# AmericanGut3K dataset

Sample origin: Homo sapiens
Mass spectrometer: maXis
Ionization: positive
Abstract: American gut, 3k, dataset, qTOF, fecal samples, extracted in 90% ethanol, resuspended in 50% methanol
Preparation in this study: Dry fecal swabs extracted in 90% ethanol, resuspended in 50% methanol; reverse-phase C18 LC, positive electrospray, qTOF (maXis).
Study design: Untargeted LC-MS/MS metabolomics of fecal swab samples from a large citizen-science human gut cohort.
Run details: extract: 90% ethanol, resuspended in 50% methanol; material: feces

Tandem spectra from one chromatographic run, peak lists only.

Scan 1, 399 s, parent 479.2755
<moz>89.057 133.084 136.998 145.062 163.976 177.112 219.005 237.015 249.134 251.048 275.067 283.172 293.071 349.139 350.141 405.206 423.212 424.223 465.377 466.373 477.316 479.273</moz>
<relInt>13 17 34 5 5 11 32 10 7 8 9 11 6 27 7 12 16 6 100 10 10 23</relInt>

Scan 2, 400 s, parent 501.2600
<moz>85.099 89.060 164.965 209.130 215.040 325.186 342.149 347.035 379.910 384.244 385.467 395.239 401.211 427.930 445.200 447.201 493.845 494.318 499.290 499.321 499.374 501.263</moz>
<relInt>5 5 3 4 5 4 3 4 6 6 4 7 3 4 3 4 4 6 5 8 8 100</relInt>

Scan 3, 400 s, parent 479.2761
<moz>85.102 87.047 99.113 133.086 136.997 177.112 191.009 219.004 220.010 221.137 237.014 251.044 283.172 349.138 350.150 364.179 365.174 377.324 423.222 465.379 477.329 479.283</moz>
<relInt>6 6 13 35 23 10 17 44 9 8 8 9 26 11 6 8 7 7 19 100 15 20</relInt>

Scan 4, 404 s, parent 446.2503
<moz>177.026 179.067 233.094 259.033 260.037 315.097 316.100 333.107 334.111 343.166 371.154 389.172 390.175 443.334 444.337</moz>
<relInt>5 23 5 28 8 37 5 24 6 9 10 52 12 100 63</relInt>

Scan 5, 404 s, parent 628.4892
<moz>85.099 87.042 89.061 123.114 133.081 177.111 193.103 203.015 251.073 267.868 325.197 325.850 326.202 327.201 328.207 329.306 446.226 493.366 519.255 609.390 611.478 612.473</moz>
<relInt>2 2 2 2 1 2 1 2 1 2 100 1 19 4 2 1 1 1 2 1 2 1</relInt>

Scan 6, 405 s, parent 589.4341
<moz>86.099 97.101 133.090 141.162 184.912 227.122 232.997 242.288 248.055 251.133 285.129 310.309 325.199 339.214 373.236 409.349 462.279 482.494 519.257 587.382 587.414 589.429</moz>
<relInt>7 5 6 4 5 4 5 7 5 6 8 6 6 6 6 8 5 4 4 4 5 100</relInt>

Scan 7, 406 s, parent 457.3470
<moz>89.060 99.080 132.173 161.096 165.089 173.080 185.126 186.101 255.234 261.125 275.164 337.289 340.709 347.255 351.700 410.929 425.318 439.331 449.309 455.249 455.306 457.349</moz>
<relInt>3 4 5 4 3 3 3 3 3 3 3 6 4 4 3 3 3 3 4 3 5 100</relInt>

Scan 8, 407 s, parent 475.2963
<moz>89.058 141.057 153.072 166.124 177.118 189.168 211.096 233.039 251.046 253.050 307.105 308.114 352.179 363.172 364.169 373.216 419.239 420.235 421.241 439.340 443.355 475.298</moz>
<relInt>5 5 5 5 5 7 5 7 62 7 52 8 4 100 21 5 78 21 11 5 5 40</relInt>

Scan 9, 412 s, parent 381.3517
<moz>81.063 85.063 95.085 121.094 133.096 135.118 145.063 147.111 157.099 171.099 196.172 219.210 236.985 241.171 249.218 261.220 261.253 275.258 359.928 364.291 379.287 381.348</moz>
<relInt>11 16 8 9 10 9 10 16 10 11 8 9 9 9 8 10 8 9 9 11 8 100</relInt>

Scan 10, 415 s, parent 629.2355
<moz>165.087 171.009 177.114 191.111 212.136 256.239 261.119 311.250 349.271 399.354 410.132 415.244 435.282 445.366 451.218 461.155 507.197 609.237 612.481 626.454 627.417 629.237</moz>
<relInt>9 8 11 7 7 10 12 7 7 10 9 7 7 9 7 9 8 8 14 10 19 100</relInt>

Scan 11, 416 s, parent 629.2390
<moz>111.118 133.080 145.097 214.168 215.181 223.129 242.290 255.235 262.106 289.096 383.222 389.255 397.827 409.351 427.359 437.182 507.195 554.317 592.358 611.477 613.468 629.235</moz>
<relInt>6 7 9 6 5 6 5 7 6 6 7 6 6 7 7 6 12 8 9 10 8 100</relInt>

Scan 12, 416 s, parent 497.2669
<moz>135.114 142.948 166.085 177.112 223.029 256.128 283.185 311.838 315.227 338.976 367.132 408.467 435.278 437.384 452.319 463.336 476.377 479.399 480.362 480.421 495.309 495.464</moz>
<relInt>41 56 28 76 49 27 50 30 30 49 28 31 27 31 33 30 27 100 27 41 38 35</relInt>

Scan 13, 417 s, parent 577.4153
<moz>115.054 151.080 163.145 227.159 285.181 321.242 351.214 379.331 397.120 397.297 397.347 398.194 398.349 398.705 409.260 414.374 415.352 513.333 557.405 569.857 575.347 575.410</moz>
<relInt>3 3 4 6 3 3 2 3 2 4 100 3 26 3 3 3 10 3 3 3 7 14</relInt>

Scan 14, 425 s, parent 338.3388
<moz>82.024 83.081 85.103 97.101 109.096 111.112 114.053 135.100 136.115 150.117 254.284 282.262 296.301 302.071 321.230 321.315 323.273 336.162 336.245 336.294 338.340</moz>
<relInt>19 22 21 21 25 15 12 15 11 23 30 17 26 19 13 41 14 14 12 16 100</relInt>

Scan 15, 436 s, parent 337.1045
<moz>85.098 181.102 193.118 206.887 226.214 319.227 337.102</moz>
<relInt>9 6 7 7 7 10 100</relInt>

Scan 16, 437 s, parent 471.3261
<moz>125.092 139.077 145.048 153.090 153.161 189.100 191.180 209.231 249.141 275.158 288.237 289.294 394.041 401.781 403.748 425.677 453.330 455.348 468.368 468.543 469.357 471.330</moz>
<relInt>6 8 6 8 7 5 6 5 5 5 8 9 5 5 6 8 5 7 7 5 6 100</relInt>

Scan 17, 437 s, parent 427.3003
<moz>81.070 95.085 97.061 101.072 135.028 175.110 213.156 214.034 218.163 243.169 285.218 287.145 305.225 324.322 365.132 381.328 389.310 408.317 410.340 411.375 425.175 427.301</moz>
<relInt>7 11 7 10 9 9 6 6 6 7 9 9 6 8 7 18 9 6 6 6 7 100</relInt>

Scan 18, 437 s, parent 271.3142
<moz>96.959 113.135 126.099 134.996 155.020 198.081 228.231</moz>
<relInt>67 100 83 63 97 73 83</relInt>

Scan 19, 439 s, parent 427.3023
<moz>127.073 127.115 135.122 165.094 173.128 175.111 211.142 221.224 241.161 267.120 270.188 324.317 381.286 384.731 385.105 395.337 397.311 410.335 411.296 411.359 425.272 427.305</moz>
<relInt>8 7 11 7 7 14 7 5 14 5 7 6 5 5 7 7 5 7 7 6 5 100</relInt>

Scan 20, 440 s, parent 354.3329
<moz>75.020 97.045 99.061 105.031 107.051 111.052 115.060 117.072 121.064 131.082 137.059 139.095 161.094 165.007 167.141 197.066 218.869 313.283 331.301 331.881 332.303 338.346</moz>
<relInt>7 8 18 7 8 8 13 20 8 14 11 10 13 9 10 9 10 8 100 8 33 15</relInt>

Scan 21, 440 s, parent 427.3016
<moz>85.101 109.099 121.098 125.131 127.110 143.080 155.084 159.110 175.072 253.204 327.065 354.284 370.356 382.314 387.284 402.489 410.330 411.280 413.815 425.285 425.342 427.306</moz>
<relInt>8 6 7 5 7 6 5 6 6 5 5 4 5 5 5 5 5 6 4 10 5 100</relInt>

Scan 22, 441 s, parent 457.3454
<moz>85.102 141.125 182.914 184.132 192.912 201.159 210.108 270.997 330.165 352.855 369.746 395.308 419.082 421.330 438.333 449.312 455.261 455.355</moz>
<relInt>84 57 70 57 100 62 70 43 51 86 68 81 68 62 84 57 57 86</relInt>

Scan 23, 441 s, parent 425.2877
<moz>125.054 143.086 143.109 213.124 221.134 223.120 284.814 290.857 293.265 353.211 355.185 365.321 385.310 389.333 423.071 423.304</moz>
<relInt>40 42 52 37 33 62 100 52 42 44 79 48 40 54 33 65</relInt>

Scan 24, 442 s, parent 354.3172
<moz>75.023 93.034 109.098 115.060 117.073 129.071 131.089 147.079 197.162 231.114 291.256 295.259 311.279 313.292 314.260 314.290 320.303 331.304 332.302 335.177 349.304 354.322</moz>
<relInt>7 14 7 9 16 7 15 18 12 9 8 6 7 29 7 12 9 100 19 8 12 37</relInt>

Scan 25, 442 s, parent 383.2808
<moz>123.118 129.051 133.097 153.016 159.114 161.026 161.134 175.139 213.170 223.129 253.268 285.252 321.199 349.249 350.970 358.392 373.838 381.291 381.333 383.276</moz>
<relInt>7 6 5 5 10 4 6 8 6 5 7 5 6 5 4 5 6 4 19 100</relInt>

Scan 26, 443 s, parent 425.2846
<moz>107.048 134.091 135.111 164.931 172.001 173.066 180.992 203.142 223.087 234.037 286.835 291.189 315.273 349.315 397.346 423.344 425.285</moz>
<relInt>49 54 33 57 27 25 49 38 30 32 30 38 43 33 27 29 100</relInt>

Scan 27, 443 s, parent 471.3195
<moz>84.067 133.097 178.993 196.121 196.917 222.931 233.167 247.136 263.226 311.949 324.283 331.104 353.074 353.270 402.057 424.263 426.360 435.156 450.877 452.932 453.354 469.327</moz>
<relInt>78 66 61 54 88 44 59 88 68 41 56 46 93 41 54 100 56 54 49 63 63 78</relInt>

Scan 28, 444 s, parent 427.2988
<moz>81.069 135.112 155.099 162.066 183.175 231.206 245.181 261.109 275.276 285.138 327.273 348.247 355.326 360.042 366.175 373.822 386.256 386.744 425.224 425.270 425.346 427.305</moz>
<relInt>5 6 5 8 4 5 5 5 5 5 7 7 6 6 7 8 5 5 5 12 7 100</relInt>

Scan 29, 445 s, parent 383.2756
<moz>107.085 123.113 131.081 132.090 135.113 150.092 305.246 323.118 323.255 336.338 339.336 367.336 381.334 381.365 383.276</moz>
<relInt>7 8 9 6 6 5 6 7 8 8 6 5 13 5 100</relInt>

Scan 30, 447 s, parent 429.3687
<moz>109.059 119.085 135.079 138.987 175.109 187.146 189.124 201.172 243.137 313.270 314.266 367.338 393.364 394.355 395.357 409.341 411.358 412.332 413.257 427.232 427.305 429.372</moz>
<relInt>6 4 5 5 8 6 6 7 5 6 8 7 10 5 4 5 15 5 6 5 100 22</relInt>
